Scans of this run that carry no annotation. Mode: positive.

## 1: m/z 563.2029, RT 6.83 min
183.0831 <0.042>
196.1157 <0.038>
210.1250 <0.042>
234.1266 <0.038>
243.1929 <0.043>
251.0636 <0.071>
258.9106 <0.038>
266.1572 <0.053>
303.0994 <0.051>
307.9748 <0.040>
335.1232 <1.000>
335.9888 <0.042>
336.1284 <0.216>
337.1048 <0.244>
337.1353 <0.095>
338.1077 <0.046>
339.1552 <0.040>
352.0449 <0.034>
358.1243 <0.038>
368.3559 <0.038>
399.1769 <0.043>
449.4649 <0.043>
461.2563 <0.048>
462.8389 <0.039>
477.2558 <0.053>
509.2473 <0.035>
533.6866 <0.034>
560.2924 <0.043>

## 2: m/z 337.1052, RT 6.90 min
83.0464 <0.050>
147.1178 <0.045>
149.0044 <0.049>
156.0882 <0.058>
158.1054 <0.064>
171.1159 <0.045>
191.1161 <0.066>
194.0356 <0.047>
201.0566 <0.058>
218.0699 <0.074>
223.1233 <0.047>
229.0822 <0.039>
259.1139 <0.070>
263.0559 <0.060>
263.1411 <0.072>
270.9198 <0.039>
286.1640 <0.049>
295.9189 <0.054>
303.9108 <0.045>
305.0720 <0.050>
306.0702 <0.049>
307.2028 <0.043>
308.9020 <0.039>
314.0067 <0.047>
315.9844 <0.064>
325.0962 <0.045>
335.1247 <0.151>
337.1038 <1.000>

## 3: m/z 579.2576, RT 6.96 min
176.8842 <0.065>
191.0256 <0.067>
199.1102 <0.128>
229.0895 <0.096>
246.1166 <0.065>
268.1018 <0.060>
290.1572 <0.060>
306.9090 <0.063>
321.1494 <0.224>
322.1610 <0.076>
325.1635 <0.085>
329.2076 <0.060>
333.1028 <0.063>
337.1031 <0.121>
338.1049 <0.094>
339.1494 <0.067>
350.1482 <0.074>
356.2117 <0.063>
427.2491 <0.076>
437.1889 <0.063>
460.3362 <0.072>
470.0004 <0.069>
488.7201 <0.063>
516.9582 <0.089>
551.0105 <0.067>
566.1680 <0.065>
576.1642 <0.112>
579.2557 <1.000>

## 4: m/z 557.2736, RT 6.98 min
161.0585 <0.138>
203.0306 <0.182>
204.0903 <0.167>
219.0654 <0.156>
229.1027 <0.138>
244.0594 <0.658>
244.0935 <0.156>
246.9081 <0.185>
259.0977 <0.138>
262.1442 <0.149>
264.1486 <0.189>
266.1609 <0.276>
270.8673 <0.142>
271.0827 <0.135>
272.0545 <0.749>
273.0568 <0.167>
274.0716 <0.353>
286.0697 <0.142>
303.1204 <0.149>
338.1021 <0.171>
419.1834 <0.146>
455.2075 <0.313>
480.2008 <0.178>
481.1783 <0.309>
537.2057 <0.185>
554.2554 <0.193>
555.2174 <0.738>
557.2761 <1.000>

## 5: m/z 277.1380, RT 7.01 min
81.0710 <0.062>
91.0389 <0.035>
97.0314 <0.028>
105.0675 <0.031>
131.0007 <0.153>
134.9916 <0.031>
147.0488 <0.029>
149.0144 <0.232>
152.0653 <0.033>
156.0387 <0.058>
164.9825 <0.031>
165.0441 <0.029>
167.0222 <0.044>
168.9252 <0.032>
184.0729 <0.037>
185.0201 <0.030>
187.0725 <0.033>
188.9611 <0.029>
212.9453 <0.029>
220.9882 <0.036>
227.0956 <0.039>
229.0791 <0.033>
239.9173 <0.044>
266.2766 <0.030>
268.1326 <0.029>
273.0640 <0.032>
275.0729 <0.078>
277.1385 <1.000>

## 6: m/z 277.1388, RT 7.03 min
95.0833 <0.077>
134.9419 <0.072>
134.9971 <0.064>
147.0268 <0.070>
147.0495 <0.077>
149.0121 <0.193>
156.0393 <0.191>
167.0172 <0.111>
169.9384 <0.067>
187.0440 <0.070>
198.0091 <0.095>
210.0825 <0.064>
212.9205 <0.064>
217.0368 <0.077>
230.0090 <0.093>
234.9479 <0.103>
235.0894 <0.186>
235.9509 <0.067>
249.1173 <0.070>
252.9658 <0.059>
255.8961 <0.062>
257.0682 <0.064>
264.0735 <0.072>
266.0850 <0.059>
273.0766 <0.170>
275.0786 <0.119>
275.1052 <0.072>
277.1376 <1.000>

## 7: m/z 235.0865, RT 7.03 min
99.9878 <0.086>
145.0636 <0.047>
152.0298 <0.063>
155.0810 <0.053>
166.0292 <0.092>
169.0596 <0.082>
170.0413 <0.049>
172.9704 <0.057>
173.9851 <0.047>
175.0337 <1.000>
176.0392 <0.065>
183.0749 <0.069>
184.0376 <0.500>
193.0481 <0.047>
194.0627 <0.120>
195.0596 <0.049>
200.2067 <0.059>
203.0100 <0.065>
203.0662 <0.620>
203.2475 <0.071>
204.0729 <0.067>
212.0722 <0.365>
213.9128 <0.063>
215.0734 <0.161>
221.0835 <0.047>
226.0843 <0.096>
230.9755 <0.057>
235.0863 <0.537>

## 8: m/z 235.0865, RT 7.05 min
117.9946 <0.057>
141.0989 <0.091>
143.0307 <0.050>
148.0190 <0.064>
155.0873 <0.064>
157.0223 <0.074>
160.0491 <0.045>
161.0389 <0.055>
165.0245 <0.057>
165.0688 <0.045>
168.0597 <0.050>
173.0295 <0.050>
175.0333 <1.000>
184.0385 <0.593>
191.0462 <0.115>
193.0457 <0.045>
194.0605 <0.246>
200.0825 <0.046>
203.0654 <0.627>
207.0415 <0.053>
208.1985 <0.050>
210.2322 <0.046>
212.0731 <0.170>
221.0772 <0.070>
222.0677 <0.067>
224.0810 <0.098>
226.0796 <0.150>
235.0900 <0.328>

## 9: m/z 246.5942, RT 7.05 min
115.9808 <0.170>
121.0684 <0.158>
124.0939 <0.181>
131.0445 <0.152>
153.1268 <0.146>
166.1888 <0.158>
174.0192 <0.152>
175.0336 <0.462>
177.0515 <0.251>
184.0412 <0.281>
185.0466 <0.181>
185.0961 <0.269>
187.0346 <0.322>
189.0553 <1.000>
190.0544 <0.427>
194.0598 <0.193>
194.1380 <0.152>
196.0465 <0.146>
203.0666 <0.211>
211.0756 <0.246>
216.0384 <0.187>
221.0757 <0.152>
224.0825 <0.193>
224.2643 <0.193>
234.0317 <0.205>
235.0883 <0.930>
239.0759 <0.181>
241.0482 <0.263>

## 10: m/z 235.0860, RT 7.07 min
131.9749 <0.057>
133.0214 <0.062>
137.9719 <0.064>
141.0383 <0.078>
149.0218 <0.066>
149.0644 <0.085>
152.0314 <0.237>
154.0730 <0.064>
155.0819 <0.083>
157.0229 <0.066>
164.0813 <0.078>
166.0281 <0.182>
175.0329 <1.000>
175.0694 <0.064>
175.2282 <0.088>
183.9980 <0.076>
184.0379 <0.962>
193.0395 <0.062>
194.0612 <0.057>
203.0651 <0.950>
204.0596 <0.057>
208.9562 <0.083>
212.0698 <0.455>
215.0718 <0.204>
217.0731 <0.071>
221.0546 <0.078>
226.0845 <0.187>
235.0881 <0.552>

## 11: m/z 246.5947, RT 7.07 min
114.9408 <0.214>
124.0896 <0.222>
131.0459 <0.492>
132.0495 <0.254>
147.0455 <0.230>
160.0199 <0.286>
167.0849 <0.270>
175.0462 <0.349>
183.0838 <0.238>
184.0374 <0.690>
184.0871 <0.270>
186.0225 <0.246>
187.0370 <0.437>
189.0520 <1.000>
191.0290 <0.222>
193.0531 <0.222>
197.0461 <0.238>
203.0657 <0.571>
207.0652 <0.246>
213.0891 <0.317>
214.0591 <0.651>
224.0747 <0.214>
234.0651 <0.603>
235.0558 <0.246>
235.0895 <0.405>
241.0464 <0.476>
244.1001 <0.389>
245.0789 <0.524>

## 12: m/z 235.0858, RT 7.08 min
110.9783 <0.097>
118.0000 <0.091>
131.9709 <0.078>
139.0393 <0.100>
147.0421 <0.089>
157.0651 <0.075>
161.0356 <0.100>
168.0831 <0.083>
175.0327 <0.759>
177.1986 <0.086>
179.0292 <0.083>
184.0381 <0.756>
184.9388 <0.102>
185.0591 <0.114>
193.0427 <0.130>
196.9564 <0.072>
198.0754 <0.080>
203.0663 <0.773>
203.2233 <0.078>
211.9300 <0.080>
212.0667 <0.183>
215.0708 <0.075>
217.1583 <0.072>
221.0100 <0.091>
226.0776 <0.266>
226.2868 <0.072>
227.0888 <0.111>
235.0872 <1.000>

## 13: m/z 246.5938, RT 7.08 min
128.0609 <0.180>
131.0491 <0.848>
154.9986 <0.180>
160.0087 <0.122>
162.0347 <0.116>
177.0563 <0.209>
184.0306 <0.145>
187.1881 <0.163>
189.0552 <1.000>
190.0646 <0.116>
195.0798 <0.145>
196.0428 <0.139>
201.0517 <0.116>
202.0341 <0.198>
203.0490 <0.238>
205.7859 <0.314>
205.9192 <0.116>
214.0549 <0.209>
216.0022 <0.151>
218.0281 <0.145>
220.9523 <0.192>
224.0745 <0.198>
227.0728 <0.198>
229.0814 <0.383>
231.9345 <0.209>
234.0092 <0.267>
234.0700 <0.157>
234.0894 <0.198>

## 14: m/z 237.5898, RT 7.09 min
133.0226 <0.110>
141.0708 <0.090>
153.0621 <0.121>
157.2061 <0.107>
166.0298 <0.146>
170.0405 <0.079>
175.0354 <1.000>
183.0758 <0.185>
184.0374 <0.910>
184.2075 <0.104>
186.0401 <0.079>
187.0407 <0.126>
188.0591 <0.096>
193.0454 <0.236>
194.0652 <0.129>
203.0632 <0.674>
203.2581 <0.081>
204.0641 <0.104>
206.0595 <0.118>
212.0691 <0.194>
213.9258 <0.141>
215.0815 <0.222>
217.0756 <0.191>
220.8353 <0.129>
221.0746 <0.110>
224.0793 <0.281>
226.0835 <0.180>
235.0870 <0.553>

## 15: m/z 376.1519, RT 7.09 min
100.8749 <0.041>
119.0883 <0.036>
211.0756 <0.060>
250.1358 <0.035>
251.1414 <0.043>
257.0823 <0.044>
270.1155 <0.033>
270.9169 <0.043>
278.9044 <0.033>
290.8909 <0.033>
305.1638 <0.040>
314.0937 <0.036>
333.0699 <0.041>
334.1317 <0.043>
335.1257 <1.000>
336.1272 <0.186>
341.0333 <0.033>
343.0103 <0.036>
344.7444 <0.040>
347.1634 <0.045>
351.0957 <0.047>
353.1336 <0.319>
354.1426 <0.068>
356.1639 <0.047>
358.9742 <0.033>
360.1378 <0.065>
365.0887 <0.033>
376.1541 <0.075>

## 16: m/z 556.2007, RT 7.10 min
138.0524 <0.034>
194.0897 <0.039>
229.0876 <0.035>
244.0650 <0.127>
245.0615 <0.057>
248.1466 <0.054>
257.0834 <0.035>
266.1524 <0.046>
267.0400 <0.037>
272.0531 <0.451>
273.0599 <0.160>
274.0705 <0.158>
275.0697 <0.058>
281.0667 <0.038>
296.0944 <0.065>
298.0713 <0.049>
308.0622 <0.086>
310.1047 <0.156>
311.1119 <0.054>
313.1496 <0.042>
338.1054 <0.383>
354.1083 <0.045>
372.1095 <0.045>
372.8914 <0.037>
488.1331 <0.064>
491.5957 <0.038>
526.1680 <0.043>
556.1977 <1.000>

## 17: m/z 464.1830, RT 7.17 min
156.0868 <0.025>
173.0979 <0.022>
189.0558 <0.024>
220.1379 <0.022>
222.0903 <0.076>
230.0828 <0.022>
265.0399 <0.023>
265.0843 <0.336>
265.1563 <0.029>
266.0883 <0.077>
267.0872 <0.023>
276.9198 <0.028>
283.0986 <0.036>
288.0905 <0.024>
289.2070 <0.022>
318.9949 <0.023>
340.0587 <0.023>
367.7784 <0.030>
369.3660 <0.022>
373.9661 <0.031>
375.9497 <0.029>
399.3333 <0.024>
405.7941 <0.023>
409.0802 <0.022>
409.3215 <0.031>
417.0423 <0.025>
426.8594 <0.023>
464.1812 <1.000>

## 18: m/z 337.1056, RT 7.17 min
85.0991 <0.070>
116.0008 <0.061>
180.0695 <0.068>
195.1013 <0.063>
221.1187 <0.077>
235.0238 <0.096>
242.0792 <0.058>
243.1252 <0.093>
256.0670 <0.142>
260.8992 <0.058>
270.0743 <0.145>
282.1430 <0.082>
283.0777 <0.054>
284.0260 <0.063>
284.0959 <0.075>
294.9189 <0.063>
297.8984 <0.068>
298.9736 <0.056>
302.8706 <0.103>
306.0280 <0.128>
306.0963 <0.058>
308.0923 <0.056>
309.9120 <0.082>
310.1017 <0.110>
311.7694 <0.084>
314.1877 <0.054>
315.1061 <0.051>
337.1050 <1.000>

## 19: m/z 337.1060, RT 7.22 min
159.1186 <0.083>
177.0451 <0.082>
193.0440 <0.104>
195.0529 <0.097>
200.0674 <0.076>
213.0791 <0.094>
226.0523 <0.148>
228.0642 <0.179>
240.0664 <0.089>
241.0739 <0.266>
256.0105 <0.112>
256.0611 <0.583>
266.0800 <0.117>
268.0610 <0.169>
270.0753 <0.271>
279.0870 <0.076>
282.0770 <0.666>
283.0836 <0.092>
284.0910 <0.650>
292.0970 <0.097>
294.0806 <0.130>
294.1122 <0.119>
296.0887 <0.092>
310.1082 <1.000>
314.6812 <0.198>
324.1158 <0.101>
325.1332 <0.118>
337.1037 <0.913>

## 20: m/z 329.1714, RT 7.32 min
81.0330 <0.089>
128.0462 <0.075>
183.0825 <0.044>
184.0872 <0.049>
211.1534 <0.060>
216.0708 <0.049>
217.0467 <0.044>
221.9308 <0.044>
225.0914 <0.086>
231.0779 <0.091>
239.0722 <0.157>
240.0772 <0.047>
241.0456 <0.098>
243.0659 <0.049>
243.1111 <0.062>
245.0816 <0.080>
257.0806 <0.089>
267.1596 <0.055>
283.0771 <0.069>
285.1056 <0.073>
286.6901 <0.062>
287.0500 <0.058>
287.1757 <0.060>
297.1190 <0.095>
297.1839 <0.078>
309.0562 <0.060>
327.1597 <0.424>
329.1723 <1.000>

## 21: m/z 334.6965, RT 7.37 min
95.0878 <0.090>
121.0989 <0.104>
123.1184 <0.083>
141.0238 <0.069>
147.1144 <0.153>
150.0616 <0.071>
159.0334 <0.139>
159.1120 <0.079>
177.0426 <0.209>
183.1136 <0.090>
195.0547 <0.326>
211.1485 <0.073>
218.0656 <0.092>
227.1780 <0.081>
263.1519 <0.103>
272.1458 <0.085>
281.1563 <0.075>
285.1606 <0.071>
294.1685 <0.078>
305.1751 <0.069>
305.6779 <0.091>
314.1840 <0.420>
314.6858 <0.071>
315.1916 <0.114>
323.1844 <1.000>
323.6906 <0.090>
332.1621 <0.087>
333.1184 <0.128>

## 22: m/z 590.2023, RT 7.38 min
121.1034 <0.066>
133.1010 <0.049>
135.1149 <0.047>
145.1030 <0.039>
171.1115 <0.068>
175.1480 <0.040>
201.1605 <0.040>
202.1656 <0.058>
233.0838 <0.041>
245.0825 <0.045>
245.1405 <0.041>
260.1622 <0.044>
268.0590 <0.064>
282.0853 <0.062>
294.0753 <0.055>
310.1107 <0.079>
324.1218 <0.477>
325.1295 <0.106>
337.1024 <0.040>
338.1055 <0.149>
363.2659 <0.062>
451.3166 <0.039>
488.1253 <0.040>
544.1641 <0.044>
548.1844 <0.045>
560.1538 <0.067>
587.2157 <0.055>
590.2017 <1.000>

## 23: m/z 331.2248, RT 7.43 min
77.0095 <0.201>
79.0534 <0.159>
81.0288 <0.905>
111.0394 <0.556>
129.0529 <0.254>
135.1196 <0.201>
145.0264 <0.175>
147.1100 <0.190>
149.0587 <0.259>
151.1478 <0.243>
153.1366 <0.143>
163.0225 <0.185>
177.0447 <0.339>
200.0598 <0.148>
203.1758 <0.280>
204.0482 <0.159>
209.0974 <0.143>
221.0909 <0.180>
233.1970 <0.148>
243.1032 <0.201>
243.1730 <1.000>
244.0949 <0.159>
244.1667 <0.217>
272.0783 <0.148>
275.1701 <0.169>
302.9459 <0.148>
309.0697 <0.270>
323.1896 <0.138>

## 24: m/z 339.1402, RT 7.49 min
109.0956 <0.076>
153.0697 <0.087>
169.0914 <0.104>
177.0428 <0.196>
189.1645 <0.084>
195.0594 <0.199>
201.1654 <0.092>
218.0716 <0.350>
220.0382 <0.095>
234.0923 <0.143>
235.0710 <0.087>
235.1134 <0.101>
254.0807 <0.098>
256.1615 <0.134>
266.0751 <0.090>
285.1266 <0.076>
287.0484 <0.084>
298.9417 <0.092>
305.0891 <0.087>
305.9770 <0.078>
307.7081 <0.123>
316.0947 <0.090>
316.6883 <0.098>
321.0992 <0.101>
323.1290 <0.137>
334.0807 <0.076>
337.1036 <1.000>
337.2711 <0.095>

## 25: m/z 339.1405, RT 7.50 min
95.0488 <0.088>
107.0865 <0.077>
121.0228 <0.088>
137.1270 <0.077>
159.0295 <0.091>
177.0380 <0.077>
195.0554 <0.179>
198.0224 <0.085>
203.0209 <0.108>
207.0650 <0.071>
217.0936 <0.074>
219.1770 <0.148>
227.1615 <0.074>
229.0912 <0.136>
234.0941 <0.082>
236.1300 <0.071>
259.1408 <0.114>
263.1013 <0.077>
270.9199 <0.068>
287.0748 <0.080>
290.8895 <0.074>
303.1784 <0.068>
305.0934 <0.071>
307.1914 <0.094>
315.1076 <0.068>
316.1905 <0.068>
323.1639 <0.085>
337.1062 <1.000>

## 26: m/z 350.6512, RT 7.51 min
159.0303 <0.350>
170.0769 <0.240>
177.0444 <0.180>
181.0176 <0.230>
182.0518 <0.244>
187.1120 <0.198>
195.0534 <1.000>
196.0574 <0.249>
197.1417 <0.175>
200.0261 <0.180>
200.0582 <0.627>
211.0951 <0.171>
217.0725 <0.166>
218.0696 <0.709>
223.0997 <0.175>
225.1308 <0.341>
233.0776 <0.226>
234.0928 <0.332>
241.0836 <0.484>
249.0592 <0.189>
253.1295 <0.194>
255.0949 <0.157>
261.1246 <0.207>
265.0922 <0.226>
299.0903 <0.161>
308.1026 <0.373>
325.1730 <0.175>
349.0625 <0.258>

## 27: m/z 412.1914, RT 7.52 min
97.0703 <0.031>
128.0581 <0.044>
140.0450 <0.031>
157.0980 <0.042>
168.0806 <0.047>
182.0963 <0.060>
184.1109 <0.558>
185.1164 <0.094>
205.1479 <0.030>
213.0474 <0.059>
214.0597 <0.046>
228.0992 <0.041>
229.0853 <1.000>
230.0894 <0.188>
248.2128 <0.031>
272.0479 <0.031>
273.0836 <0.045>
312.0957 <0.032>
368.1702 <0.030>
370.3167 <0.033>
370.8869 <0.039>
388.8890 <0.044>
401.6521 <0.032>
402.1513 <0.031>
412.1884 <0.066>

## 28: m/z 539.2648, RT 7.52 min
171.0810 <0.474>
181.1029 <0.389>
185.0965 <0.505>
199.0735 <0.516>
205.0475 <0.495>
207.0760 <0.432>
213.0540 <0.527>
224.1428 <0.421>
227.1423 <0.421>
229.0801 <0.442>
253.0895 <0.927>
254.0780 <0.484>
257.0803 <0.411>
263.1046 <0.442>
272.0572 <0.537>
273.0582 <0.653>
274.0694 <0.379>
281.0464 <0.379>
281.0777 <0.453>
298.1454 <0.400>
313.1481 <0.527>
349.0508 <0.505>
359.1236 <0.505>
393.2152 <0.421>
437.1899 <1.000>
438.1797 <0.389>
519.0081 <0.727>
521.1992 <0.547>

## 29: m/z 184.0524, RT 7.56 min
123.0777 <0.180>
138.9603 <0.238>
141.0672 <0.197>
141.9542 <0.188>
143.9996 <0.262>
158.9758 <0.394>
159.9685 <0.615>
161.0359 <0.459>
169.0150 <0.197>
170.0440 <1.000>
172.9668 <0.197>
177.9878 <0.180>
179.0019 <0.271>
179.0424 <0.164>
180.0197 <0.385>
180.0452 <0.402>
181.0133 <0.172>
184.0493 <0.262>

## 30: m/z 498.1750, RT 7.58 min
128.0895 <0.106>
168.0901 <0.115>
182.9712 <0.115>
209.1353 <0.084>
235.1339 <0.088>
250.1598 <0.199>
252.1749 <0.101>
267.0907 <0.088>
268.0561 <0.157>
284.0494 <0.093>
286.0701 <0.211>
317.1778 <0.216>
340.1173 <0.098>
356.1197 <0.084>
381.1162 <0.123>
436.0234 <0.088>
439.1968 <0.093>
450.8682 <0.086>
452.1338 <0.150>
453.1972 <0.088>
460.4753 <0.088>
471.1838 <0.091>
479.2467 <0.150>
481.1674 <0.084>
495.1933 <0.135>
496.1407 <0.120>
496.1792 <0.093>
498.1761 <1.000>

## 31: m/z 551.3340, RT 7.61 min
121.0792 <0.073>
180.0933 <0.075>
181.0933 <0.103>
226.1329 <0.083>
244.0619 <0.108>
250.1604 <0.180>
251.1651 <0.114>
256.0522 <0.160>
266.1527 <0.376>
268.1697 <0.174>
283.2591 <0.073>
284.0539 <0.213>
307.1549 <0.083>
309.2238 <0.081>
338.0829 <0.086>
340.1137 <0.123>
368.1076 <0.110>
461.8799 <0.073>
491.3095 <0.103>
492.3108 <0.081>
512.9280 <0.083>
526.5149 <0.073>
531.2623 <0.088>
531.2975 <0.094>
548.2437 <0.268>
549.2122 <0.103>
549.2607 <0.086>
551.3395 <1.000>

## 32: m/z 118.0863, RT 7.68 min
78.9842 <0.050>
118.0854 <1.000>

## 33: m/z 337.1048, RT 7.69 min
195.0576 <0.143>
198.1196 <0.110>
200.0586 <0.213>
202.0568 <0.110>
207.1018 <0.090>
222.0919 <0.080>
223.0597 <0.090>
229.0907 <0.096>
231.1139 <0.090>
231.1763 <0.103>
234.1306 <0.080>
241.0558 <0.093>
243.1021 <0.103>
249.1379 <0.080>
249.1797 <0.140>
269.9216 <0.076>
282.0574 <0.103>
294.9134 <0.120>
296.1723 <0.090>
298.9032 <0.103>
303.8919 <0.100>
306.1794 <0.120>
307.9294 <0.106>
315.1864 <0.183>
319.0647 <0.090>
322.0999 <0.103>
335.1685 <0.090>
337.1057 <1.000>

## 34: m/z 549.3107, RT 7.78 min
98.9821 <0.118>
181.0874 <0.116>
182.0938 <0.058>
196.1120 <0.246>
203.1757 <0.063>
218.0942 <0.086>
233.1159 <0.071>
235.1505 <0.058>
248.1406 <0.265>
249.1412 <0.069>
250.1651 <0.110>
264.1378 <0.057>
265.0791 <0.097>
266.1536 <1.000>
267.1478 <0.084>
309.1057 <0.065>
313.8865 <0.071>
314.1877 <0.057>
400.8933 <0.055>
426.0656 <0.063>
441.1398 <0.058>
443.2460 <0.071>
531.2949 <0.061>
532.2904 <0.155>
546.2494 <0.074>
547.1760 <0.094>
547.2224 <0.058>
549.3065 <0.074>

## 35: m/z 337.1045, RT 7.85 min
95.0791 <0.058>
136.9271 <0.075>
139.0609 <0.077>
159.0267 <0.073>
167.0138 <0.061>
175.1396 <0.058>
193.0901 <0.068>
195.0705 <0.068>
199.1633 <0.087>
217.8681 <0.099>
223.1136 <0.080>
225.1223 <0.082>
235.9927 <0.058>
251.0693 <0.065>
273.1674 <0.123>
274.1523 <0.063>
296.0452 <0.090>
296.0826 <0.068>
306.1022 <0.111>
306.1744 <0.063>
306.2075 <0.065>
306.8784 <0.082>
311.9772 <0.068>
315.1934 <0.198>
315.7030 <0.073>
321.2372 <0.097>
335.1246 <0.160>
337.1042 <1.000>

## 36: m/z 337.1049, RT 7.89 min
87.0409 <0.072>
98.9498 <0.080>
121.1019 <0.176>
145.1097 <0.105>
170.1299 <0.146>
186.0980 <0.066>
190.0849 <0.080>
199.0947 <0.066>
218.0417 <0.077>
234.1193 <0.094>
246.1047 <0.135>
264.8838 <0.069>
291.0851 <0.110>
295.9132 <0.072>
303.1381 <0.088>
304.9447 <0.077>
306.1913 <0.083>
308.0511 <0.077>
312.1093 <0.096>
314.9432 <0.091>
316.1204 <0.094>
316.9219 <0.080>
317.1910 <0.069>
318.0718 <0.074>
323.6892 <0.096>
324.8560 <0.080>
335.1272 <0.088>
337.1059 <1.000>

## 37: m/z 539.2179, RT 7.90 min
201.0421 <0.033>
234.1285 <0.055>
244.0599 <0.407>
250.1579 <0.172>
251.1638 <0.033>
252.1747 <0.099>
272.0545 <1.000>
273.0589 <0.127>
274.0704 <0.143>
521.2061 <0.136>
522.2170 <0.054>
523.2236 <0.086>
524.2278 <0.030>
539.2158 <0.451>

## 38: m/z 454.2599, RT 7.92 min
86.0248 <0.025>
105.0645 <0.020>
113.0575 <0.028>
121.0278 <0.425>
122.0323 <0.045>
159.1113 <0.020>
162.0536 <0.032>
180.0666 <0.113>
183.1175 <0.025>
203.1833 <0.027>
205.2026 <0.020>
229.0960 <0.020>
233.0819 <0.079>
276.1210 <0.038>
292.1164 <0.155>
309.1501 <0.024>
310.1567 <0.020>
368.8749 <0.021>
385.8498 <0.020>
393.2819 <0.018>
395.0597 <0.018>
403.1536 <0.020>
407.2285 <0.022>
432.1038 <0.021>
451.3087 <0.018>
452.1747 <0.038>
452.3358 <0.018>
454.2583 <1.000>

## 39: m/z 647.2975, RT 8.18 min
133.0795 <0.034>
253.0861 <0.032>
321.1447 <0.368>
322.1505 <0.181>
345.2385 <0.078>
346.2421 <0.064>
349.1422 <1.000>
350.1435 <0.194>
351.1425 <0.045>
390.1627 <0.034>
644.4971 <0.036>

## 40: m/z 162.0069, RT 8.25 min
80.9188 <0.500>
81.0716 <0.650>
107.0869 <1.000>
115.9611 <0.350>
119.0462 <0.750>
121.1002 <0.317>
132.0039 <0.600>

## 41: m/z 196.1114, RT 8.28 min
103.9603 <0.151>
107.0843 <0.134>
119.0559 <0.162>
128.0614 <0.134>
133.0374 <0.156>
136.0482 <0.196>
143.0238 <0.218>
147.0282 <0.129>
147.1252 <0.117>
150.0158 <0.123>
152.0314 <0.156>
155.0898 <0.140>
160.9568 <0.134>
161.0359 <0.849>
161.1913 <0.229>
164.0416 <0.117>
167.0240 <0.246>
170.0410 <0.972>
172.9794 <0.145>
173.0435 <0.151>
174.9739 <0.933>
175.9645 <0.179>
182.0533 <0.179>
184.0447 <0.196>
184.0783 <0.190>
188.9209 <0.173>
191.0005 <0.129>
193.0546 <1.000>

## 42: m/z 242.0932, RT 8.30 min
81.0676 <0.132>
95.0846 <0.129>
107.0857 <0.125>
107.1105 <0.105>
131.0523 <0.098>
133.0971 <0.146>
147.0216 <0.132>
159.0440 <0.146>
173.0385 <0.119>
174.0349 <0.163>
175.1532 <0.108>
181.0522 <0.102>
182.0410 <0.501>
189.0549 <0.285>
191.0460 <0.285>
195.0506 <0.281>
200.0564 <0.234>
200.2006 <0.298>
201.0683 <0.153>
201.1986 <0.115>
203.1723 <0.149>
204.1178 <0.102>
208.0881 <0.125>
210.0723 <1.000>
212.0780 <0.115>
218.0662 <0.112>
218.9230 <0.102>
242.0912 <0.264>

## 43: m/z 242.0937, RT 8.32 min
111.0857 <0.085>
120.0052 <0.085>
131.0443 <0.100>
136.0163 <0.082>
141.0262 <0.097>
147.1039 <0.127>
152.1205 <0.097>
158.0300 <0.097>
159.0317 <0.281>
161.9772 <0.088>
164.0298 <0.085>
182.0145 <0.094>
182.0416 <0.396>
185.0621 <0.082>
189.0520 <0.145>
190.1179 <0.133>
191.0443 <0.199>
195.0497 <0.227>
200.0774 <0.221>
200.2005 <0.344>
201.0634 <0.193>
210.0715 <1.000>
213.0013 <0.106>
213.0543 <0.085>
219.0806 <0.154>
219.1442 <0.091>
222.0832 <0.103>
233.0886 <0.218>

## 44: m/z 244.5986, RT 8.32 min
131.0514 <0.077>
133.0274 <0.056>
153.0357 <0.053>
153.0711 <0.051>
164.1458 <0.043>
169.0656 <0.048>
173.0373 <0.124>
175.0387 <0.064>
177.0526 <0.077>
182.0394 <0.465>
183.0572 <0.070>
189.0502 <0.115>
191.0460 <0.127>
195.0523 <0.108>
199.0776 <0.071>
200.0535 <0.062>
201.0723 <0.167>
210.0730 <1.000>
211.0711 <0.066>
212.1439 <0.062>
219.0774 <0.237>
222.0850 <0.287>
225.0875 <0.048>
231.0901 <0.053>
233.0910 <0.051>
236.0874 <0.050>
241.9375 <0.076>
242.0929 <0.254>

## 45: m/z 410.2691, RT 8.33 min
121.0277 <0.189>
122.0291 <0.023>
164.0698 <0.081>
165.0688 <0.021>
180.0641 <0.689>
181.0666 <0.063>
248.1266 <0.063>
271.1022 <0.029>
299.0735 <0.027>
342.2083 <0.045>
364.1457 <0.040>
375.6584 <0.034>
410.2676 <1.000>

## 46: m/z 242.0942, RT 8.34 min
97.0697 <0.089>
130.1001 <0.092>
131.0466 <0.348>
133.1053 <0.095>
141.0217 <0.117>
152.0552 <0.130>
153.0411 <0.396>
164.0316 <0.095>
165.0620 <0.089>
173.0399 <0.256>
173.1440 <0.095>
176.0454 <0.120>
177.0389 <0.136>
182.0399 <0.544>
189.0619 <0.168>
191.0435 <0.269>
195.0517 <0.228>
200.0715 <0.085>
200.1981 <0.199>
201.2441 <0.101>
210.0762 <1.000>
218.0151 <0.117>
218.0666 <0.193>
219.0800 <0.247>
220.1215 <0.104>
224.0932 <0.085>
226.9363 <0.101>
233.0916 <0.104>

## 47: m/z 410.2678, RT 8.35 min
86.0229 <0.026>
105.0689 <0.027>
107.0469 <0.026>
121.0266 <0.211>
159.0778 <0.020>
162.1267 <0.023>
164.0702 <0.159>
165.0765 <0.021>
180.0646 <0.625>
181.0684 <0.044>
248.1299 <0.038>
327.1034 <0.021>
343.2149 <0.032>
370.8813 <0.021>
385.1570 <0.034>
410.2681 <1.000>

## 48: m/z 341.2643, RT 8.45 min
81.0744 <0.104>
161.1285 <0.090>
200.0408 <0.072>
213.1649 <0.072>
229.8345 <0.057>
230.9264 <0.125>
241.1622 <0.060>
250.9344 <0.057>
251.0258 <0.119>
251.8636 <0.063>
266.9459 <0.066>
269.0320 <0.096>
281.0760 <0.072>
282.2765 <0.063>
287.0962 <0.072>
290.8889 <0.069>
290.9922 <0.063>
291.1109 <0.104>
292.8640 <0.078>
302.8900 <0.075>
308.9087 <0.084>
311.1323 <0.075>
317.1148 <0.099>
321.0208 <0.060>
326.4023 <0.066>
330.8784 <0.084>
339.0280 <0.075>
341.2675 <1.000>

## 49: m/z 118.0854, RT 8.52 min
96.5124 <0.116>
96.9950 <0.072>
100.0374 <0.069>
118.0841 <1.000>

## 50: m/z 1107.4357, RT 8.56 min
286.0710 <0.114>
310.1001 <0.033>
338.1015 <0.123>
339.1038 <0.035>
553.2328 <0.221>
554.2189 <1.000>
555.2189 <0.342>
556.2275 <0.031>

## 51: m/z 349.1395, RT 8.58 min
121.0971 <0.147>
163.1455 <0.101>
172.0778 <0.101>
190.1181 <0.085>
199.0785 <0.085>
256.0688 <0.116>
267.0556 <0.124>
270.9163 <0.112>
281.0792 <0.081>
295.9216 <0.093>
298.1108 <0.078>
301.9496 <0.136>
309.0997 <0.081>
313.2014 <0.097>
315.1880 <0.124>
320.8860 <0.089>
321.9115 <0.143>
322.4007 <0.093>
325.1203 <0.159>
325.1904 <0.136>
325.2470 <0.085>
327.8994 <0.128>
331.8854 <0.085>
334.1111 <0.097>
337.8629 <0.081>
341.3880 <0.105>
347.0671 <0.089>
349.1442 <1.000>

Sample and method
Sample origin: Citrus sinensis
Mass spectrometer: maXis 4G
Preparation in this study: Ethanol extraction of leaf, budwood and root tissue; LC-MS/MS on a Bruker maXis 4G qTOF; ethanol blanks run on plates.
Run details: extract: ethanol; material: Roots; disease rating: 3.5; genotype: rootstock Swingle; setting: orchard grove; strain: Valencia scion
Project: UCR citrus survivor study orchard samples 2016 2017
